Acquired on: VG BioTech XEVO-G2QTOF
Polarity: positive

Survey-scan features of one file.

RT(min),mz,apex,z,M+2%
5.69,467.316,8.3e2,-,-
5.69,1073.524,6.6e2,-,-
5.69,1103.490,1.3e3,1,27
5.69,1236.590,8.0e2,-,-
5.69,1087.511,1.2e3,-,-
5.69,444.318,8.5e2,-,-
5.69,587.342,6.8e2,-,-
5.69,991.524,8.0e2,-,-
5.69,408.296,6.6e2,-,-
5.69,723.346,5.8e2,-,-
5.69,1087.479,8.2e2,1,-
5.69,365.141,6.7e2,-,-
5.69,551.230,5.7e2,1,-
5.70,548.322,1.5e3,1,-
5.70,470.266,6.6e2,-,-
5.70,541.223,6.4e2,-,-
5.70,439.288,6.4e2,-,-
5.70,991.505,5.5e2,-,-
5.70,520.285,8.7e2,-,-
5.70,722.338,6.9e2,-,-
5.71,467.246,2.1e3,-,-
5.71,317.174,1.0e3,-,-
5.71,520.291,8.3e2,-,-
5.71,1073.507,5.6e2,-,-
5.71,253.193,5.9e2,-,-
5.71,672.336,5.5e2,-,-
5.71,449.231,2.0e3,1,-
5.71,487.263,1.5e3,-,-
5.71,1103.501,7.3e2,-,-
5.71,991.534,1.5e3,-,-
5.71,805.337,1.0e3,1,-
5.71,1089.481,8.6e2,-,-
5.71,1351.589,7.7e2,1,-
5.71,453.269,6.1e2,-,-
5.71,1269.642,1.7e3,1,41
5.71,501.323,1.2e3,-,-
5.71,300.169,5.9e2,-,-
5.71,1008.538,1.4e3,1,-
5.71,690.358,1.1e3,-,-
5.71,1352.647,9.4e2,-,-
5.71,187.095,6.1e2,-,-
5.72,784.413,1.9e3,1,-
5.72,273.221,9.5e2,-,-
5.72,1251.638,7.3e2,-,-
5.72,1253.644,7.1e2,1,-
5.72,1333.587,5.9e2,-,-
5.72,449.235,2.0e3,-,-
5.72,671.344,1.7e3,-,-
5.72,749.374,1.4e3,1,-
5.72,602.307,9.3e2,-,-
5.72,1269.613,7.9e2,-,-
5.72,519.331,7.8e2,-,-
5.72,459.311,6.8e2,-,-
5.72,265.161,6.1e2,-,-
5.72,583.235,5.9e2,-,-
5.72,255.211,1.5e3,1,-
5.72,653.334,8.8e2,-,-
5.72,253.196,7.9e2,-,-
5.72,973.520,5.6e2,-,-
5.72,468.254,5.5e2,-,-
5.74,703.327,1.0e3,1,-
5.74,231.048,6.4e2,-,-
5.74,251.179,6.1e2,-,-
5.75,281.153,1.2e3,1,-
5.75,749.392,5.5e2,-,-
5.76,583.219,7.1e2,-,-
5.76,1090.522,1.0e3,-,-
5.76,467.227,8.0e2,-,-
5.76,501.316,7.2e2,-,-
5.76,1334.584,6.3e2,-,-
5.76,1333.608,6.4e2,1,-
5.76,1352.571,5.6e2,-,-
5.77,171.101,9.2e2,-,-
5.77,267.176,7.8e2,-,-
5.77,1000.548,5.4e2,-,-
5.77,513.192,1.0e3,-,-
5.77,301.216,1.4e3,-,-
5.77,590.278,1.4e3,-,-
5.77,249.186,8.0e2,1,-
5.77,1053.469,1.6e3,-,-
5.77,570.239,8.8e2,-,-
5.78,630.294,5.9e2,-,-
5.78,1153.451,1.0e3,1,-
5.78,267.172,8.5e2,-,-
5.78,151.077,6.1e2,-,-
5.78,1098.447,5.9e2,1,-
5.78,465.227,1.0e3,-,-
5.78,1019.466,5.9e2,-,-
5.78,405.272,5.8e2,-,-
5.78,1187.471,5.6e2,1,-
5.78,95.085,5.5e2,-,-
5.78,467.234,1.0e3,-,-
5.78,602.269,9.5e2,-,-
5.78,1116.428,8.6e2,-,-
5.78,612.280,5.9e2,-,-
5.78,1074.532,5.8e2,-,-
5.79,1352.609,1.1e3,-,-
5.79,1000.457,1.0e3,-,-
5.79,1115.410,8.1e2,-,-
5.79,1086.471,6.2e2,-,-
5.79,1334.606,6.0e2,-,-
5.79,267.175,8.1e2,-,-
5.79,449.231,5.5e2,-,-
5.79,1117.452,6.5e2,-,-
5.79,125.061,5.5e2,-,-
5.80,1085.468,9.5e2,-,-
5.80,1099.425,7.2e2,-,-
5.80,999.430,7.2e2,-,-
5.80,235.205,6.3e2,-,-
5.80,1333.586,5.8e2,-,-
5.80,513.195,2.0e3,1,-
5.80,1088.492,8.5e2,-,-
5.80,217.195,8.0e2,-,-
5.80,453.255,6.6e2,-,-
5.80,287.239,6.4e2,-,-
5.80,1115.432,1.9e3,-,-
5.80,1018.469,1.9e3,-,-
5.80,1037.484,1.5e3,-,-
5.80,766.373,1.1e3,-,-
5.80,423.301,7.0e2,-,-
5.80,1086.491,6.6e2,-,-
5.80,305.247,5.5e2,-,-
5.80,765.394,7.8e2,-,-
5.80,431.222,7.1e2,-,-
5.80,999.455,1.4e3,-,-
5.80,1154.474,9.6e2,-,-
5.80,534.208,8.1e2,-,-
5.80,736.310,7.5e2,-,-
5.80,514.195,7.0e2,-,-
5.80,297.185,6.8e2,-,-
5.80,623.193,6.1e2,-,-
5.81,705.348,2.0e3,1,-
5.81,1098.425,1.3e3,-,-
5.81,471.264,8.8e2,-,-
5.81,919.495,6.6e2,1,-
5.81,1260.028,6.5e2,2,-
5.81,1333.612,7.1e2,-,-
5.81,1135.448,1.7e3,-,-
5.81,107.085,1.0e3,-,-
5.81,1173.500,9.7e2,-,-
5.81,1085.466,8.4e2,-,-
5.81,1117.429,7.1e2,-,-
5.81,765.369,2.0e3,-,-
5.81,434.241,1.9e3,1,-
5.81,551.226,1.3e3,-,-
5.81,955.519,1.1e3,-,-
5.81,1087.477,9.1e2,-,-
5.81,1018.494,8.1e2,1,-
5.81,534.219,5.8e2,-,-
5.81,1404.078,5.4e2,1,-
5.81,265.159,1.6e3,1,-
5.81,705.337,9.0e2,-,-
5.81,1092.534,8.4e2,-,-
5.81,1174.475,6.0e2,-,-
5.82,973.528,1.6e3,-,-
5.82,999.447,1.2e3,-,-
5.82,126.099,1.1e3,-,-
5.82,397.213,9.4e2,-,-
5.82,1350.607,6.6e2,-,-
5.82,95.085,5.8e2,-,-
5.82,1462.554,5.6e2,-,-
5.82,1116.426,8.9e2,-,-
5.82,1404.582,8.5e2,-,-
5.82,1135.467,1.2e3,-,-
5.82,937.509,1.2e3,1,-
5.82,765.356,1.0e3,1,-
5.82,974.542,9.9e2,-,-
5.82,991.535,6.9e2,-,-
5.82,1413.093,6.6e2,-,-
5.82,1154.487,5.6e2,-,-
5.83,1018.464,1.6e3,-,-
5.83,1350.587,7.3e2,-,-
5.83,767.373,6.4e2,-,-
5.83,736.322,6.0e2,-,-
5.83,765.385,1.1e3,-,-
5.83,124.083,1.0e3,-,-
5.83,1413.609,6.7e2,-,-
5.83,1413.591,5.8e2,-,-
5.83,1097.436,9.4e2,-,-
5.83,973.552,7.8e2,-,-
5.83,707.372,6.7e2,1,-
5.84,956.521,7.7e2,1,-
5.84,1116.441,7.3e2,-,-
5.84,766.381,5.8e2,-,-
5.84,382.140,1.2e3,-,-
5.84,1135.416,7.4e2,-,-
5.84,1351.608,7.2e2,-,-
5.84,1136.455,5.5e2,-,-
5.84,955.539,9.0e2,-,-
5.84,707.355,8.2e2,-,-
5.84,471.262,7.4e2,-,-
5.84,1037.478,1.4e3,1,-
5.84,1115.419,9.1e2,-,-
5.84,1412.594,5.5e2,-,-
5.84,434.238,1.1e3,-,-
5.84,1404.588,5.6e2,-,-
5.84,1018.473,9.7e2,-,-
5.84,382.148,5.5e2,-,-
5.85,151.075,1.0e3,-,-
5.85,736.308,7.5e2,-,-
5.85,423.293,5.4e2,-,-
5.85,1092.510,1.4e3,-,-
5.85,439.286,1.3e3,-,-
5.85,551.225,9.2e2,-,-
5.85,1173.464,1.9e3,-,-
5.85,416.232,9.3e2,-,-
5.85,319.190,1.1e3,-,-
5.85,991.546,7.3e2,-,-
5.86,705.346,6.9e2,-,-
5.86,1018.458,6.0e2,-,-
5.86,1403.588,5.5e2,1,46
5.86,1169.979,9.8e2,-,-
5.86,171.089,8.1e2,-,-
5.86,1154.449,6.0e2,-,-
5.87,1055.499,1.9e3,1,-
5.87,937.511,8.0e2,-,-
5.87,1154.470,6.4e2,-,-
5.87,630.287,5.5e2,-,-
5.87,513.193,9.8e2,1,-
5.87,1037.470,9.8e2,-,-
5.87,416.230,6.4e2,-,-
5.87,171.092,8.3e2,-,-
5.87,1135.474,6.1e2,-,-
5.87,974.528,6.7e2,1,-
5.88,1075.505,6.5e2,-,-
5.88,265.159,1.7e3,-,-
5.88,203.179,1.2e3,-,-
5.88,1134.448,2.0e3,-,-
5.88,574.284,1.0e3,-,-
5.88,1037.496,7.4e2,-,-
5.88,1092.525,7.4e2,-,-
5.88,423.289,6.1e2,-,-
5.88,439.278,6.1e2,-,-
5.89,471.271,1.6e3,-,-
5.89,570.230,1.5e3,-,-
5.89,532.328,9.0e2,-,-
5.89,1056.493,7.0e2,-,-
5.89,363.129,6.2e2,-,-
5.89,416.232,5.4e2,-,-
5.89,435.253,1.0e3,-,-
5.89,1135.459,7.0e2,-,-
5.89,453.264,1.3e3,-,-
5.89,284.171,9.2e2,-,-
5.89,431.223,8.0e2,1,-
5.89,643.386,7.0e2,-,-
5.89,1055.520,6.0e2,-,-
5.89,382.135,7.5e2,-,-
5.89,623.189,6.7e2,-,-
5.89,623.197,6.7e2,-,-
5.89,267.175,6.0e2,-,-
5.90,1075.518,9.9e2,-,-
5.90,415.235,6.7e2,-,-
5.90,735.311,8.4e2,-,-
5.90,434.240,5.6e2,-,-
5.90,1173.476,8.7e2,-,-
5.90,439.286,6.2e2,-,-
5.90,504.294,5.7e2,-,-
5.90,532.322,7.8e2,1,-
5.90,1133.429,9.8e2,-,-
5.90,705.354,7.8e2,1,-
5.91,1054.511,8.6e2,-,-
5.91,1074.495,1.0e3,-,-
5.91,433.245,1.4e3,-,-
5.91,602.264,1.0e3,-,-
5.91,1055.476,8.6e2,-,-
5.91,535.290,6.1e2,-,-
5.92,382.142,6.2e2,-,-
5.92,1092.510,6.6e2,-,-
5.92,501.247,5.6e2,-,-
5.92,269.226,6.0e2,-,-
5.92,1055.488,5.8e2,-,-
5.93,219.174,5.8e2,-,-
5.93,431.217,5.6e2,-,-
5.93,1073.499,1.1e3,-,-
5.94,201.159,6.9e2,-,-
5.94,467.226,5.7e2,-,-
5.94,201.164,9.0e2,-,-
5.94,467.245,8.0e2,-,-
5.94,279.232,1.0e3,-,-
5.94,1091.497,6.2e2,1,-
5.94,602.272,7.6e2,-,-
5.95,301.217,1.1e3,-,-
5.95,219.176,7.2e2,-,-
5.96,1171.487,5.6e2,-,-
5.97,203.179,1.2e3,1,-
5.97,487.261,7.3e2,-,-
5.97,530.310,1.1e3,-,-
5.97,467.238,7.6e2,-,-
5.97,441.303,1.2e3,-,-
5.97,574.285,5.7e2,-,-
5.98,602.281,8.6e2,-,-
5.98,284.174,7.6e2,-,-
5.98,602.312,5.6e2,-,-
5.98,502.282,1.1e3,-,-
5.99,459.307,1.0e3,1,-
5.99,423.288,1.3e3,-,-
5.99,459.312,1.1e3,1,-
5.99,602.299,6.8e2,-,-
5.99,405.278,6.3e2,-,-
5.99,549.214,6.2e2,1,-
6.00,442.304,6.9e2,-,-
6.00,486.262,1.2e3,-,-
6.00,381.137,8.7e2,-,-
6.00,439.283,1.3e3,-,-
6.01,469.256,7.3e2,1,-
6.01,201.164,8.5e2,-,-
6.02,601.306,9.0e2,-,-
6.02,1087.511,6.6e2,1,-
6.02,287.236,6.0e2,-,-
6.02,1087.486,9.1e2,-,-
6.02,451.245,6.6e2,-,-
6.03,549.332,7.6e2,-,-
6.03,1043.473,1.6e3,-,-
6.03,255.138,7.8e2,-,-
6.03,1044.492,8.7e2,-,-
6.03,542.224,6.2e2,-,-
6.03,263.143,7.3e2,1,-
6.03,546.305,7.0e2,1,-
6.04,969.503,1.3e3,1,-
6.04,988.518,6.3e2,1,-
6.04,431.221,1.0e3,-,-
6.04,541.220,1.9e3,-,-
6.04,1043.477,1.8e3,-,-
6.04,317.175,1.6e3,-,-
6.04,291.603,1.1e3,2,-
6.04,987.506,1.0e3,-,-
6.04,549.324,9.6e2,-,-
6.04,969.513,8.7e2,-,-
6.04,1391.874,5.4e2,1,-
6.05,1044.475,8.0e2,-,-
6.05,147.117,7.4e2,-,-
6.05,969.490,1.3e3,-,-
6.05,533.220,8.5e2,-,-
6.05,175.111,6.5e2,-,-
6.05,194.125,5.9e2,-,-
6.06,133.101,1.9e3,-,-
6.06,521.296,7.3e2,1,-
6.06,155.070,1.4e3,-,-
6.07,558.297,7.6e2,1,-
6.07,317.178,6.1e2,-,-
6.08,543.274,7.1e2,-,-
6.08,467.236,1.5e3,-,-
6.08,441.296,7.2e2,-,-
6.08,558.288,1.2e3,1,-
6.08,558.278,8.6e2,-,-
6.08,441.300,6.3e2,-,-
6.08,600.295,6.2e2,-,-
6.09,158.961,8.1e2,-,-
6.10,567.232,6.9e2,-,-
6.11,451.233,7.3e2,-,-
6.11,469.247,9.0e2,-,-
6.12,219.172,6.4e2,-,-
6.12,453.264,6.1e2,1,-
6.12,431.213,5.9e2,-,-
6.12,201.163,1.6e3,-,-
6.12,468.243,5.5e2,-,-
6.12,467.232,1.5e3,1,-
6.13,525.222,6.9e2,1,-
6.13,219.174,6.3e2,-,-
6.14,504.296,7.4e2,-,-
6.14,309.186,5.9e2,-,-
6.14,549.207,8.8e2,-,-
6.15,267.175,5.5e2,-,-
6.15,532.327,8.1e2,-,-
6.15,470.260,7.4e2,-,-
6.15,449.227,9.4e2,-,-
6.16,467.239,1.4e3,-,-
6.16,425.298,8.2e2,-,-
6.16,487.271,6.1e2,1,-
6.16,433.239,5.7e2,-,-
6.16,551.240,5.8e2,1,-
6.17,452.249,5.5e2,-,-
6.17,203.179,2.0e3,-,-
6.17,287.238,6.3e2,-,-
6.17,407.294,1.6e3,-,-
6.17,397.129,1.2e3,-,-
6.18,689.338,5.5e2,-,-
6.18,505.223,6.4e2,1,18
6.18,533.219,6.4e2,-,-
6.18,287.236,6.0e2,-,-
6.18,461.322,5.7e2,-,-
6.19,444.317,9.3e2,-,-
6.19,441.297,7.2e2,-,-
6.19,379.334,5.8e2,1,-
6.19,397.132,1.7e3,1,-
6.19,433.238,6.4e2,-,-
6.20,226.180,9.3e2,-,-
6.20,437.261,6.2e2,-,-
6.20,408.294,5.8e2,-,-
6.20,689.348,7.1e2,1,-
6.20,441.301,7.1e2,-,-
6.20,535.236,1.2e3,-,-
6.20,517.223,8.6e2,1,-
6.20,505.232,6.2e2,-,-
6.20,423.288,1.6e3,-,-
6.21,531.261,5.5e2,1,-
6.21,549.272,1.1e3,1,-
6.21,287.237,5.7e2,-,-
6.21,451.257,5.4e2,-,-
6.22,319.226,6.0e2,-,-
